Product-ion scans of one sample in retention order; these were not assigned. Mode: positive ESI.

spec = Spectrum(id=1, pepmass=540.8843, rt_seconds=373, masses=[200.9508, 200.9639, 225.0484, 226.9535, 288.9148, 327.2011, 335.9188, 336.9252, 336.9469, 336.9618, 360.9036, 402.9022, 404.9172, 430.9481], heights=[671, 168, 182, 707, 179, 262, 200, 999, 186, 197, 186, 168, 179, 175])

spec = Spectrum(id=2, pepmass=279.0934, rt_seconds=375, masses=[195.0142, 197.8871, 198.0508, 201.0476, 201.0718, 202.9996, 203.0738, 204.0074, 205.0134, 205.0791, 208.1288, 211.9781, 219.0598, 279.0941], heights=[23, 26, 27, 204, 24, 25, 21, 62, 31, 31, 25, 22, 75, 999])

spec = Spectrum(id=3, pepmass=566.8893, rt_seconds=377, masses=[198.9579, 225.0486, 226.9516, 226.9754, 242.9233, 272.9415, 288.9211, 294.9372, 362.9286, 430.8517, 430.9169, 455.8381, 498.8513, 504.8943], heights=[177, 111, 999, 72, 141, 76, 81, 225, 494, 94, 198, 72, 88, 70])

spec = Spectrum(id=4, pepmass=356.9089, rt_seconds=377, masses=[200.8873, 211.9379, 220.9358, 221.9642, 222.9140, 226.9662, 254.8487, 254.8915, 257.2050, 287.1642, 288.9189, 313.8971, 338.3445, 355.1730], heights=[133, 121, 999, 117, 113, 121, 117, 149, 113, 137, 576, 121, 254, 129])

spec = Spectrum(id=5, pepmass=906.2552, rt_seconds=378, masses=[221.0824, 225.0427, 226.9495, 239.0947, 299.0623, 300.0645, 355.0709, 356.0719, 357.0706, 359.0300, 360.0286, 429.0888, 430.0908, 906.2491], heights=[285, 238, 677, 642, 535, 159, 999, 355, 189, 732, 201, 651, 180, 493])

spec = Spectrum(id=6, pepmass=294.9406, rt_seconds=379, masses=[203.0716, 203.1043, 208.8803, 209.1459, 225.0511, 226.9525, 226.9731, 235.1731, 237.9113, 251.1647, 252.9754, 263.1409, 277.1822, 279.1148], heights=[98, 113, 98, 102, 378, 999, 102, 94, 94, 94, 98, 120, 105, 109])

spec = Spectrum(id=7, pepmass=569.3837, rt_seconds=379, masses=[198.9624, 220.9356, 226.9522, 252.9461, 257.2474, 288.9178, 303.8980, 306.8488, 362.9269, 365.0437, 371.2244, 430.9130, 509.9875, 569.3845], heights=[109, 97, 999, 93, 101, 147, 114, 95, 309, 95, 378, 137, 97, 808])

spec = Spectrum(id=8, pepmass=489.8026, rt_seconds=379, masses=[220.9346, 226.8952, 226.9498, 284.9557, 288.9240, 288.9528, 291.9911, 322.9598, 327.0061, 332.8507, 352.8907, 422.8806, 428.8101, 429.3666], heights=[719, 528, 999, 312, 782, 293, 229, 382, 331, 223, 242, 248, 286, 223])

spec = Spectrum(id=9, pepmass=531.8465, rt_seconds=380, masses=[194.9362, 198.9602, 224.9629, 226.9527, 283.7994, 285.8194, 286.9347, 295.8159, 329.2180, 336.7983, 453.7994, 471.7954, 489.8063, 489.8264], heights=[287, 375, 320, 866, 441, 392, 287, 409, 342, 933, 287, 364, 999, 436])

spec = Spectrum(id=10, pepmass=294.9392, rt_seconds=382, masses=[203.1545, 206.9555, 217.1600, 225.0509, 226.9468, 235.8685, 236.0731, 236.9842, 237.1704, 240.9812, 255.0125, 261.1457, 278.9614, 293.1458], heights=[201, 194, 224, 336, 999, 171, 186, 216, 179, 268, 171, 171, 231, 194])

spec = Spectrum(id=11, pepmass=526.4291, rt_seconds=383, masses=[198.9522, 226.9519, 238.9016, 246.9461, 272.9550, 312.8835, 315.0167, 327.2000, 334.9434, 373.9135, 399.9461, 450.8318, 456.9233, 481.8187], heights=[226, 300, 147, 220, 162, 144, 171, 999, 180, 186, 128, 140, 134, 144])

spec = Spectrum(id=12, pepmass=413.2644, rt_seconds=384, masses=[226.9525, 232.0030, 238.9561, 270.1650, 276.8688, 289.2167, 300.9207, 320.8950, 343.0830, 348.9174, 384.8906, 385.3082, 386.0788, 413.2611], heights=[245, 146, 138, 146, 130, 182, 142, 146, 130, 138, 201, 126, 134, 999])

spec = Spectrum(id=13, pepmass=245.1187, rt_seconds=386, masses=[196.0952, 201.1174, 213.1609, 214.1343, 219.1837, 225.1388, 226.1772, 229.0605, 231.0324, 234.8892, 236.1672, 243.2512], heights=[67, 176, 157, 176, 157, 194, 999, 145, 200, 79, 176, 182])

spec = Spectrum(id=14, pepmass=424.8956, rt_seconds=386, masses=[203.0739, 220.9369, 238.9663, 239.1466, 239.1682, 240.1407, 245.1196, 246.1237, 288.9207, 289.9267, 306.8556, 316.8903, 329.9402, 331.9158], heights=[113, 474, 71, 674, 83, 71, 650, 194, 999, 95, 69, 93, 71, 69])

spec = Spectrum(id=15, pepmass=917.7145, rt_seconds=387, masses=[200.9481, 218.9249, 226.9510, 226.9685, 242.9264, 362.9351, 382.9171, 600.5016, 637.4800, 819.7576, 874.0493, 879.7394, 914.7723, 917.7277], heights=[69, 92, 797, 166, 113, 75, 84, 72, 191, 66, 63, 83, 86, 999])

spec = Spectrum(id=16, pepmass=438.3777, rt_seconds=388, masses=[195.1241, 226.9539, 232.9054, 233.9119, 239.1506, 240.1492, 246.9505, 250.1733, 300.8908, 301.2160, 322.8752, 369.1999, 387.9569, 421.3485], heights=[135, 139, 192, 59, 999, 67, 70, 71, 108, 127, 76, 65, 71, 65])

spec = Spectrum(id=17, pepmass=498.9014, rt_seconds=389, masses=[225.0501, 226.9518, 283.1773, 294.9070, 302.8934, 342.9892, 361.0304, 362.0361, 362.9269], heights=[97, 999, 175, 44, 57, 51, 51, 44, 141])

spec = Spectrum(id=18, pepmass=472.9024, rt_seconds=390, masses=[198.9603, 200.9545, 204.9849, 208.8835, 222.8569, 226.9523, 236.8785, 270.9550, 288.9241, 291.1651, 294.9240, 336.9279, 347.0555, 361.0320], heights=[182, 999, 169, 382, 146, 608, 324, 249, 235, 191, 395, 213, 160, 186])

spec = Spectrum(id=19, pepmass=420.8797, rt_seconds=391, masses=[195.1467, 210.9296, 216.9249, 218.9173, 226.9507, 227.9451, 240.1502, 278.9131, 322.9619, 336.8452, 344.8984, 355.0175, 401.3182, 418.9194], heights=[228, 208, 999, 496, 630, 375, 288, 382, 369, 215, 302, 496, 228, 255])

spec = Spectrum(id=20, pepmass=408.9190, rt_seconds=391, masses=[195.1220, 195.1392, 217.1217, 225.0527, 226.9537, 236.8970, 254.9953, 272.9444, 273.9510, 286.8270, 305.1017, 342.2414, 359.8708, 406.3156], heights=[999, 301, 173, 346, 514, 240, 218, 692, 240, 173, 184, 190, 190, 240])

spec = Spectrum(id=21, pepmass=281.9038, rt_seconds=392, masses=[202.0492, 203.0692, 203.1014, 212.9643, 219.0546, 222.1878, 227.8896, 236.0943, 238.0506, 250.1757, 264.1475, 279.0910, 280.0979, 280.1567], heights=[171, 360, 133, 96, 112, 87, 90, 93, 93, 279, 90, 136, 999, 90])

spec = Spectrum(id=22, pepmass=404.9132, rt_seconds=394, masses=[200.9509, 201.9650, 208.9290, 212.9383, 221.9186, 226.9524, 267.9252, 268.9396, 306.8529, 311.0287, 312.9242, 334.9144, 336.9043, 379.0208], heights=[999, 122, 122, 122, 122, 182, 118, 209, 118, 146, 118, 138, 138, 166])

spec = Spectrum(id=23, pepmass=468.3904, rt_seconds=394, masses=[199.1553, 201.9693, 206.9071, 226.9533, 227.0539, 245.1158, 262.9265, 270.9934, 283.1729, 284.1801, 288.9180, 330.9113, 352.8774, 399.3065], heights=[158, 149, 163, 330, 154, 999, 235, 154, 985, 185, 393, 244, 226, 154])

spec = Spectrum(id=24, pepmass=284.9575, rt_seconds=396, masses=[201.0653, 213.0693, 229.1555, 236.0896, 238.1545, 241.1190, 242.1160, 244.1378, 247.9942, 251.1307, 261.9057, 265.2509, 267.1365, 283.1136], heights=[583, 749, 832, 555, 527, 749, 721, 666, 777, 555, 444, 500, 777, 999])

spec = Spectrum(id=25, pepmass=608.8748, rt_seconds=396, masses=[198.9556, 200.9534, 200.9686, 207.0614, 225.0584, 226.9523, 246.9419, 272.9475, 336.9259, 338.9353, 404.9205, 404.9426, 471.8241, 491.8175], heights=[146, 429, 110, 100, 210, 999, 125, 157, 571, 89, 329, 95, 106, 112])

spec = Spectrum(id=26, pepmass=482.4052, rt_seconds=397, masses=[198.9615, 226.9471, 226.9520, 241.0145, 278.8901, 281.0850, 283.1737, 284.1775, 288.9212, 303.9183, 362.8651, 387.9869, 427.1126, 480.2423], heights=[508, 223, 337, 130, 215, 134, 999, 264, 187, 134, 138, 288, 134, 175])

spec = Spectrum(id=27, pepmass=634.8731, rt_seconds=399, masses=[198.9610, 205.1581, 216.9255, 220.9444, 226.9507, 226.9711, 227.9565, 242.9194, 246.9419, 294.9363, 362.9233, 414.8698, 430.9130, 498.8292], heights=[100, 71, 126, 96, 999, 214, 159, 79, 73, 75, 480, 90, 271, 87])

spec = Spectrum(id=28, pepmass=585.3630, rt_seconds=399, masses=[198.9667, 200.9534, 226.9512, 256.9673, 267.0990, 306.9004, 308.9241, 346.9586, 362.9204, 371.2204, 371.2354, 372.2180, 382.9279, 585.3585], heights=[166, 144, 999, 138, 138, 144, 233, 155, 138, 168, 258, 136, 206, 190])

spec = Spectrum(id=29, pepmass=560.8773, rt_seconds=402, masses=[198.9566, 219.0684, 220.9355, 226.9507, 258.9557, 288.9236, 289.9179, 306.9363, 332.9182, 356.9117, 362.9266, 412.8904, 424.8882, 481.9494], heights=[250, 125, 255, 823, 215, 999, 132, 130, 140, 211, 181, 130, 169, 157])

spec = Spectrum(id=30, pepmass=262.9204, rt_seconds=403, masses=[201.0175, 202.0172, 202.9277, 203.0673, 203.0771, 207.0877, 208.1420, 211.1631, 215.0425, 231.1038, 232.0379, 244.1976, 245.0457, 245.2668], heights=[234, 306, 226, 999, 637, 306, 210, 226, 242, 218, 218, 226, 266, 306])

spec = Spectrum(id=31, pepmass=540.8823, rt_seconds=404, masses=[200.9540, 225.0589, 226.9521, 278.8918, 278.9012, 288.9163, 327.2081, 328.2141, 336.9260, 404.9126, 429.8402, 443.8506, 446.8810, 485.8111], heights=[982, 134, 876, 192, 161, 179, 498, 137, 999, 172, 155, 144, 165, 179])

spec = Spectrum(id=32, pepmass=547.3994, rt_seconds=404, masses=[212.0293, 226.9507, 256.9659, 272.9458, 288.9252, 305.1382, 306.1412, 312.8064, 323.1511, 452.9234, 480.2455, 489.7983], heights=[46, 179, 43, 95, 58, 999, 198, 43, 115, 45, 41, 43])

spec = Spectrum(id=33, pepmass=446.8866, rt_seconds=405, masses=[208.9556, 225.0492, 226.9533, 226.9807, 227.0100, 242.9245, 244.9157, 246.9419, 269.1042, 295.0518, 300.8862, 301.0164, 319.6677, 369.6648], heights=[192, 346, 327, 320, 192, 999, 192, 205, 205, 199, 359, 199, 211, 205])

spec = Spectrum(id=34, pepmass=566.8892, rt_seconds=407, masses=[200.9534, 220.9392, 225.0576, 226.9520, 288.9094, 288.9234, 294.9435, 361.0368, 362.8664, 362.9269, 362.9731, 430.8950, 430.9155, 501.0232], heights=[67, 97, 110, 999, 69, 69, 139, 76, 76, 329, 73, 76, 162, 73])

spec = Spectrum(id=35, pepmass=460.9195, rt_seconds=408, masses=[198.9552, 198.9751, 200.9551, 225.0495, 226.9536, 256.9683, 275.8890, 288.9153, 326.9231, 362.9328, 368.8676, 380.9993, 394.1293, 443.9103], heights=[505, 360, 302, 308, 999, 290, 192, 192, 302, 197, 267, 203, 197, 308])

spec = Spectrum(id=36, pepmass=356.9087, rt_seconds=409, masses=[220.9350, 220.9716, 240.9871, 254.2162, 261.1432, 279.9594, 282.9539, 288.9258, 324.3678, 329.9278, 338.3388, 338.3515, 339.3460, 355.2617], heights=[999, 162, 191, 129, 150, 191, 146, 416, 125, 191, 225, 212, 175, 162])

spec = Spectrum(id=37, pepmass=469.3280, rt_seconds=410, masses=[200.9515, 205.9130, 225.0577, 226.9529, 236.9583, 245.1182, 262.9522, 283.1741, 284.1786, 294.9159, 331.9258, 332.9457, 362.9219, 469.3264], heights=[253, 114, 146, 340, 118, 156, 187, 999, 257, 274, 149, 153, 132, 919])

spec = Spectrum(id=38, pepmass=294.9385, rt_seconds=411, masses=[203.0694, 205.1186, 212.0650, 225.0533, 225.0722, 226.0585, 226.9430, 226.9533, 235.1168, 236.9677, 238.1049, 238.2325, 253.2774, 263.0540], heights=[353, 218, 233, 556, 218, 218, 451, 999, 188, 240, 195, 225, 188, 225])

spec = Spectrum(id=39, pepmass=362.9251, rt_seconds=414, masses=[202.8666, 210.9052, 224.8894, 225.0538, 226.0539, 226.9528, 227.9682, 233.0394, 253.8746, 277.9039, 305.1979, 318.9674, 319.0385, 320.0236], heights=[91, 82, 82, 125, 85, 999, 91, 105, 88, 88, 88, 91, 88, 85])

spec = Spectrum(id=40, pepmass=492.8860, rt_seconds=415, masses=[216.9214, 220.9359, 225.0527, 226.9493, 226.9893, 250.9488, 256.9530, 288.9213, 289.9244, 341.8914, 356.9062, 377.0713, 457.8078, 466.0055], heights=[117, 242, 110, 371, 110, 85, 105, 999, 117, 117, 95, 87, 107, 110])

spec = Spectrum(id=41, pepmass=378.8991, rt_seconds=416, masses=[195.1215, 195.1788, 200.9530, 204.0719, 218.8789, 231.8631, 241.9267, 262.8827, 265.8641, 270.9894, 296.9322, 319.9628, 337.0251, 347.0669], heights=[999, 259, 426, 265, 300, 224, 370, 238, 238, 293, 259, 300, 238, 230])

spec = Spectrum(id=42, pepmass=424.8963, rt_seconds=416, masses=[201.0957, 203.0690, 218.9464, 220.9325, 220.9376, 226.9499, 232.9086, 239.1515, 245.1169, 246.1161, 288.9205, 288.9365, 338.7951, 369.0411], heights=[85, 127, 125, 646, 611, 179, 78, 313, 999, 113, 957, 242, 75, 78])

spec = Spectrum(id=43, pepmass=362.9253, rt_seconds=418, masses=[200.0789, 202.8971, 225.0529, 225.0614, 226.0516, 226.9514, 228.9516, 233.9212, 244.9014, 260.1299, 294.8835, 305.1311, 329.1689, 361.1526], heights=[100, 100, 166, 153, 100, 999, 103, 106, 120, 100, 133, 103, 120, 106])

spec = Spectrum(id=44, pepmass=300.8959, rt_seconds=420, masses=[204.0873, 206.1371, 210.1877, 218.8756, 219.9822, 224.1499, 245.1171, 246.0766, 255.8786, 256.1603, 258.9388, 280.0978, 286.0394, 299.2713], heights=[195, 230, 148, 148, 171, 136, 999, 177, 160, 189, 154, 225, 142, 230])

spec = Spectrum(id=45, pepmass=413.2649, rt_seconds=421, masses=[206.9401, 210.9118, 211.1164, 226.9539, 227.1415, 229.0860, 241.1856, 250.9125, 262.9174, 268.1132, 269.0941, 286.9359, 345.9291, 346.8791], heights=[177, 183, 194, 999, 200, 365, 223, 188, 177, 194, 188, 183, 280, 297])

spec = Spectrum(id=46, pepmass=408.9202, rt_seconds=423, masses=[195.1226, 226.9465, 232.9436, 239.1534, 248.9136, 270.9959, 272.9446, 273.0069, 273.9397, 279.1582, 341.0219, 380.9904, 406.3336, 407.2439], heights=[999, 201, 160, 269, 151, 160, 588, 340, 332, 340, 151, 147, 164, 197])

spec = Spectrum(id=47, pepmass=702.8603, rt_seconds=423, masses=[226.9515, 226.9906, 288.9178, 334.9109, 362.9235, 362.9720, 396.9114, 430.9115, 498.8878, 498.9117, 566.8991, 592.8867, 699.5902, 700.5916], heights=[999, 80, 66, 78, 80, 92, 102, 322, 70, 71, 78, 83, 110, 75])

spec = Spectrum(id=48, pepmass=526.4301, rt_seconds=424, masses=[216.9328, 220.8903, 226.9527, 255.9007, 275.8886, 288.9153, 288.9316, 322.8932, 327.2076, 327.2228, 328.2081, 334.9352, 497.9887, 526.4377], heights=[193, 250, 528, 278, 259, 231, 226, 221, 999, 236, 344, 250, 240, 297])

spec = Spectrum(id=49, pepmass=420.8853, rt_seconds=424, masses=[204.0807, 216.9230, 220.9869, 226.9515, 239.9083, 245.9024, 247.8327, 281.7039, 288.9257, 306.8832, 319.9688, 354.9925, 355.0223, 418.7449], heights=[357, 999, 357, 696, 339, 348, 330, 321, 303, 348, 339, 580, 776, 366])

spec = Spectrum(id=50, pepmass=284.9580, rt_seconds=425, masses=[197.0525, 197.0933, 197.1621, 198.9545, 200.9503, 201.0393, 207.1736, 209.1171, 216.9120, 224.9275, 232.9082, 234.9267, 250.9804, 283.2038], heights=[945, 621, 675, 621, 702, 675, 594, 648, 702, 648, 999, 648, 756, 756])

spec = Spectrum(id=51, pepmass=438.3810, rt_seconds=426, masses=[198.9638, 220.9390, 226.9555, 232.9027, 234.8915, 234.9232, 239.1500, 240.1539, 254.8987, 285.0032, 300.8889, 300.9044, 301.2115, 371.1775], heights=[85, 102, 153, 231, 96, 81, 999, 183, 124, 113, 92, 107, 98, 113])

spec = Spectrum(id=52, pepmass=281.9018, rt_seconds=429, masses=[194.9981, 195.9339, 201.0427, 201.9215, 202.0455, 203.0753, 203.0978, 214.9325, 220.0549, 250.1824, 250.2049, 251.1768, 280.0824, 280.0990], heights=[229, 130, 209, 103, 170, 308, 103, 107, 111, 470, 174, 111, 213, 999])

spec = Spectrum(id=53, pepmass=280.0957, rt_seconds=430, masses=[195.9152, 198.1111, 201.0462, 201.0697, 203.0825, 204.9476, 213.1252, 219.0575, 220.0753, 221.0392, 222.1581, 223.0969, 250.1826, 280.0939], heights=[63, 63, 999, 85, 70, 68, 73, 595, 73, 78, 65, 75, 248, 321])

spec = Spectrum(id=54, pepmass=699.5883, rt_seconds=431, masses=[216.9207, 216.9280, 220.9348, 225.0492, 226.9506, 226.9682, 288.9202, 362.9324, 398.8968, 402.9070, 424.8947, 430.9167, 562.8074, 699.5974], heights=[111, 111, 154, 163, 947, 425, 226, 145, 122, 122, 230, 400, 142, 999])

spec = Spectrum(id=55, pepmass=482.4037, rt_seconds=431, masses=[198.9641, 216.9266, 218.9161, 226.9409, 226.9533, 232.8933, 242.9242, 254.9463, 283.1746, 288.9174, 296.9243, 407.9640, 415.3030, 469.7714], heights=[126, 118, 126, 131, 308, 116, 98, 128, 999, 167, 95, 103, 95, 118])

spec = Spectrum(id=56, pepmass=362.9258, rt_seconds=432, masses=[195.1297, 195.9752, 213.8857, 225.0539, 226.8917, 226.9541, 232.8642, 234.9343, 260.0139, 266.8886, 293.0410, 294.8651, 333.9129, 345.2897], heights=[149, 169, 154, 597, 199, 999, 149, 358, 154, 293, 154, 154, 164, 149])

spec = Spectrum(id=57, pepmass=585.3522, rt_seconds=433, masses=[198.9555, 225.0536, 226.9523, 242.9245, 246.9456, 262.9199, 294.9434, 305.9847, 312.9919, 331.9330, 335.0244, 362.9318, 371.2207, 394.9406], heights=[216, 211, 999, 285, 205, 137, 150, 150, 186, 161, 140, 233, 194, 140])

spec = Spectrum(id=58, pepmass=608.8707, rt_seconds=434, masses=[200.9416, 200.9554, 225.0526, 226.9508, 226.9825, 311.0378, 336.9265, 337.9363, 354.8904, 404.9326, 405.9043, 464.8322, 472.8805, 472.8921], heights=[145, 414, 134, 999, 105, 204, 758, 137, 105, 126, 169, 113, 161, 107])

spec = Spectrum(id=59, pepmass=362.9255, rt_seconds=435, masses=[195.1703, 198.9059, 216.9187, 225.0529, 225.9020, 226.8977, 226.9537, 227.9105, 241.2189, 294.6943, 294.9414, 309.1714, 321.9324, 360.3209], heights=[194, 282, 201, 342, 228, 402, 999, 201, 235, 228, 282, 201, 208, 429])

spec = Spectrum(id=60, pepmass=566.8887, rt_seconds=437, masses=[198.9579, 200.9502, 225.0515, 225.0718, 226.9517, 226.9691, 288.9194, 294.9409, 310.3139, 362.9275, 362.9831, 387.1996, 430.9164, 438.9851], heights=[144, 83, 249, 96, 999, 270, 109, 195, 72, 743, 94, 75, 277, 79])

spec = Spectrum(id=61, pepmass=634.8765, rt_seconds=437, masses=[200.9611, 216.9165, 225.0522, 226.9509, 262.9423, 288.9153, 294.9375, 327.0092, 361.9734, 362.9256, 384.8752, 430.9153, 498.9039, 575.3837], heights=[72, 84, 130, 999, 70, 101, 96, 84, 70, 681, 94, 299, 234, 75])

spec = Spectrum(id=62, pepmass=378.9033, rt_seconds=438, masses=[195.1215, 197.0783, 208.8848, 208.8992, 232.9106, 236.8721, 247.9171, 250.0871, 252.9486, 260.9098, 281.0979, 309.3222, 335.9748, 349.2234], heights=[999, 264, 438, 371, 603, 446, 256, 347, 289, 363, 281, 272, 545, 272])

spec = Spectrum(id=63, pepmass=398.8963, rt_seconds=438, masses=[194.9312, 204.9213, 225.0492, 226.9530, 240.1526, 245.1122, 262.9150, 303.3062, 303.9261, 329.0217, 331.2296, 339.0445, 341.8762, 384.0952], heights=[533, 160, 151, 221, 151, 160, 999, 236, 269, 155, 245, 184, 151, 151])

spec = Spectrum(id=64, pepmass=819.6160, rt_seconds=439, masses=[197.0819, 198.0844, 198.9631, 200.9535, 216.9275, 226.9526, 294.9425, 351.9119, 420.8892, 430.9052, 434.8713, 618.7670, 817.6102, 819.6281], heights=[89, 84, 89, 246, 93, 999, 88, 86, 89, 238, 84, 101, 254, 977])

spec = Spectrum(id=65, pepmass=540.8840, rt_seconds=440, masses=[200.9540, 204.9615, 221.1371, 225.0486, 226.9515, 304.9572, 334.9029, 336.9215, 336.9485, 344.8891, 348.9237, 353.0178, 403.7790, 404.9154], heights=[848, 160, 136, 210, 999, 180, 127, 703, 145, 165, 174, 127, 136, 180])

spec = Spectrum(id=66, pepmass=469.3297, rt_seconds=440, masses=[200.9575, 226.9518, 239.1504, 245.1229, 246.9479, 246.9745, 247.0526, 254.8906, 262.9208, 283.1780, 284.1683, 284.1825, 294.9207, 469.3254], heights=[482, 786, 350, 494, 270, 293, 218, 322, 999, 740, 396, 241, 212, 649])

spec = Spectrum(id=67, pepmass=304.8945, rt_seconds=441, masses=[202.9342, 206.0514, 225.0285, 230.1507, 239.1312, 241.1666, 245.1212, 246.1295, 247.1199, 248.9546, 263.1260, 271.1699, 277.8810, 303.1689], heights=[79, 70, 87, 67, 73, 67, 999, 96, 163, 79, 79, 82, 84, 154])

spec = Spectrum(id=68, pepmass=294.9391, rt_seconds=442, masses=[195.0890, 197.8957, 203.0737, 207.0987, 225.0479, 226.0562, 226.8994, 226.9512, 249.2349, 263.2328, 277.1669, 279.2786, 293.1170, 293.2481], heights=[155, 130, 342, 102, 236, 188, 122, 999, 106, 135, 139, 130, 135, 114])

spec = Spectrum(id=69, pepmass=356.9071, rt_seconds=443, masses=[207.2001, 211.9380, 220.9367, 224.8816, 226.2150, 231.1201, 233.0768, 242.0094, 288.9214, 295.1912, 299.1654, 308.0178, 325.3528, 339.3673], heights=[134, 130, 999, 153, 139, 130, 130, 148, 439, 134, 143, 139, 143, 139])

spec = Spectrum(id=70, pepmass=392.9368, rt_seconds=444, masses=[195.1253, 198.9555, 198.9750, 213.1096, 222.9003, 245.1889, 254.9294, 256.9708, 258.9979, 302.1489, 325.1347, 357.1925, 362.9206, 391.3055], heights=[999, 349, 173, 80, 99, 77, 77, 208, 85, 96, 77, 88, 91, 99])

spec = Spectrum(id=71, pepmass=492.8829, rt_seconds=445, masses=[194.9910, 220.9352, 226.9432, 226.9547, 283.1717, 288.9075, 288.9231, 290.9701, 336.8912, 356.9219, 397.9102, 404.8009, 425.1376, 466.0065], heights=[249, 303, 203, 280, 267, 253, 999, 230, 203, 194, 230, 208, 312, 217])

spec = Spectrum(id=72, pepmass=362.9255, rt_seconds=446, masses=[198.9092, 225.0531, 226.0470, 226.9532, 236.8971, 237.8853, 244.9050, 276.9299, 280.9336, 282.9102, 294.8744, 303.0196, 336.9155, 361.2719], heights=[108, 591, 108, 999, 111, 126, 193, 108, 111, 108, 204, 123, 119, 126])

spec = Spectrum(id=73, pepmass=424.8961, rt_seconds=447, masses=[203.0710, 204.0730, 219.0668, 220.9341, 226.9547, 239.1494, 239.1676, 245.1173, 245.1480, 246.1256, 288.9222, 288.9556, 331.9250, 344.2238], heights=[211, 105, 119, 479, 119, 147, 81, 999, 126, 314, 555, 93, 133, 67])

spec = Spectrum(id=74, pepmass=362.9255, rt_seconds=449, masses=[201.0675, 225.0535, 225.9066, 226.9506, 244.9026, 261.9106, 262.2229, 274.8805, 276.9401, 281.2416, 293.0253, 321.0349, 323.0953, 330.6954], heights=[117, 623, 121, 999, 171, 134, 113, 146, 130, 113, 130, 113, 125, 117])

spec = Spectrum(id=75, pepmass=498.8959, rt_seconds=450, masses=[225.0631, 226.9523, 226.9708, 243.9433, 283.1806, 284.1775, 293.0377, 294.9408, 294.9487, 304.9065, 362.8535, 362.9295], heights=[54, 999, 211, 54, 75, 42, 42, 65, 65, 55, 48, 206])

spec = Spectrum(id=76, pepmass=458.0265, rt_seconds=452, masses=[198.9675, 206.9556, 226.9510, 288.9243, 296.1967, 298.1680, 298.9721, 315.1999, 320.8898, 342.9285, 345.2385, 376.9735, 387.1193, 455.4008], heights=[347, 250, 999, 361, 264, 236, 243, 389, 375, 291, 257, 264, 243, 243])

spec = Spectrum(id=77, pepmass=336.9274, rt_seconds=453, masses=[198.9005, 200.9570, 208.9069, 214.0895, 222.9712, 225.0521, 239.1471, 241.8970, 251.8615, 252.8902, 295.9318, 305.1498, 306.9495, 321.3697], heights=[331, 531, 187, 206, 256, 999, 293, 181, 287, 225, 450, 219, 200, 194])

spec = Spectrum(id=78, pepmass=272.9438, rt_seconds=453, masses=[195.0762, 204.9555, 211.1654, 217.0360, 218.8711, 225.0511, 232.1243, 239.1478, 241.0834, 251.9465, 254.1046, 254.1161, 255.1103, 256.1750], heights=[210, 306, 218, 266, 210, 999, 258, 210, 266, 282, 395, 274, 234, 234])

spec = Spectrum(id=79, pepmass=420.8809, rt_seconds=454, masses=[198.9591, 210.9519, 216.9278, 218.9255, 225.0538, 226.9546, 239.1496, 300.9261, 300.9845, 301.1280, 330.6899, 372.9344, 391.0053, 410.9874], heights=[182, 192, 208, 171, 240, 385, 999, 192, 171, 187, 176, 240, 182, 176])

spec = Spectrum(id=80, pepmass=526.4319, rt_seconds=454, masses=[198.9552, 216.9234, 226.9514, 238.9230, 245.1133, 257.2521, 275.8914, 327.1990, 328.1988, 334.9245, 368.9794, 401.0110, 469.3342, 526.4256], heights=[416, 205, 730, 150, 139, 158, 214, 999, 169, 191, 144, 161, 222, 230])

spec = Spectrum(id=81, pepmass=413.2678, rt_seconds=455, masses=[198.9545, 210.9076, 218.8698, 225.0548, 226.9547, 269.0077, 275.8902, 276.9962, 278.8980, 302.1409, 384.9357, 387.9875, 411.2481, 413.2685], heights=[163, 258, 203, 235, 439, 181, 181, 185, 271, 253, 158, 208, 226, 999])

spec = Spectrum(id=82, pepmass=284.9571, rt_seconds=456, masses=[203.9364, 207.1340, 212.9711, 219.1792, 225.0630, 237.8688, 241.1238, 243.1700, 244.1785, 250.1807, 254.9978, 270.2933, 273.0612, 283.0570], heights=[649, 799, 724, 724, 999, 599, 774, 649, 625, 599, 675, 949, 750, 625])

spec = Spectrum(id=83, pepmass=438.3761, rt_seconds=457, masses=[211.0279, 216.9256, 220.9313, 232.9646, 239.1508, 240.1487, 244.9526, 300.8904, 300.9314, 301.2050, 304.8842, 352.9925, 368.8777, 398.9052], heights=[101, 81, 73, 72, 999, 191, 99, 165, 75, 97, 111, 77, 85, 89])

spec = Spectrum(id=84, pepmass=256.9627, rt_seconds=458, masses=[195.0163, 197.0611, 205.1340, 211.1787, 212.9934, 213.1029, 225.1572, 226.2104, 234.9619, 237.2129, 238.1924, 239.2567, 240.1241, 250.1613], heights=[605, 684, 552, 710, 999, 710, 789, 894, 631, 920, 631, 578, 920, 657])

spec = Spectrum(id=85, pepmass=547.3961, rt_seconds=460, masses=[198.9567, 226.9525, 272.9458, 278.9009, 305.1393, 305.1621, 306.1424, 323.1454, 340.9258, 362.9221, 366.9526, 435.0455, 475.8304, 522.0644], heights=[58, 228, 70, 79, 999, 108, 144, 193, 46, 44, 60, 55, 48, 44])

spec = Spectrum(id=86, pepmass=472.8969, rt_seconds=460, masses=[200.9532, 220.9370, 225.0551, 226.9539, 242.9236, 275.8992, 294.9187, 294.9545, 336.9253, 336.9436, 360.8463, 379.0271, 413.2715, 470.3232], heights=[999, 114, 123, 170, 79, 109, 100, 79, 157, 118, 100, 132, 104, 104])

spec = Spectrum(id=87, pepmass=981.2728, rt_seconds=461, masses=[221.0867, 225.0413, 225.0534, 226.9534, 239.0950, 241.0894, 299.0645, 300.0648, 355.0703, 359.0332, 415.0367, 429.0872, 430.0984, 981.2791], heights=[269, 307, 325, 999, 560, 347, 965, 289, 959, 410, 582, 899, 289, 845])

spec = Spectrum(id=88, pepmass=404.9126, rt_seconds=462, masses=[199.9370, 200.9516, 220.9376, 225.0488, 226.9531, 243.1820, 249.9120, 261.8958, 265.9494, 267.1015, 284.9402, 306.8615, 308.9454, 403.3915], heights=[500, 999, 400, 390, 681, 300, 309, 300, 300, 354, 318, 490, 418, 409])

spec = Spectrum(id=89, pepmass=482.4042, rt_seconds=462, masses=[205.8773, 226.9363, 226.9484, 232.8983, 278.8977, 283.1741, 284.1804, 288.9231, 300.8948, 321.8825, 327.0585, 345.0678, 373.1873, 412.8895], heights=[93, 95, 167, 87, 132, 999, 80, 194, 115, 82, 111, 80, 82, 74])

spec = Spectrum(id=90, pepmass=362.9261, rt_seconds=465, masses=[218.0114, 223.9895, 225.0493, 225.0860, 226.8832, 226.9521, 244.8894, 244.9996, 274.8704, 276.8753, 289.0662, 295.9590, 316.8739, 346.1664], heights=[100, 114, 217, 120, 107, 999, 117, 114, 114, 160, 110, 200, 104, 120])

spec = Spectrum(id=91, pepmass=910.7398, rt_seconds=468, masses=[226.9520, 226.9703, 242.9315, 249.2224, 277.2152, 278.2198, 337.2742, 599.5027, 599.5420, 600.5049, 613.4802, 614.4792, 893.7227, 894.7254], heights=[931, 213, 128, 128, 999, 242, 235, 327, 123, 220, 582, 453, 546, 502])
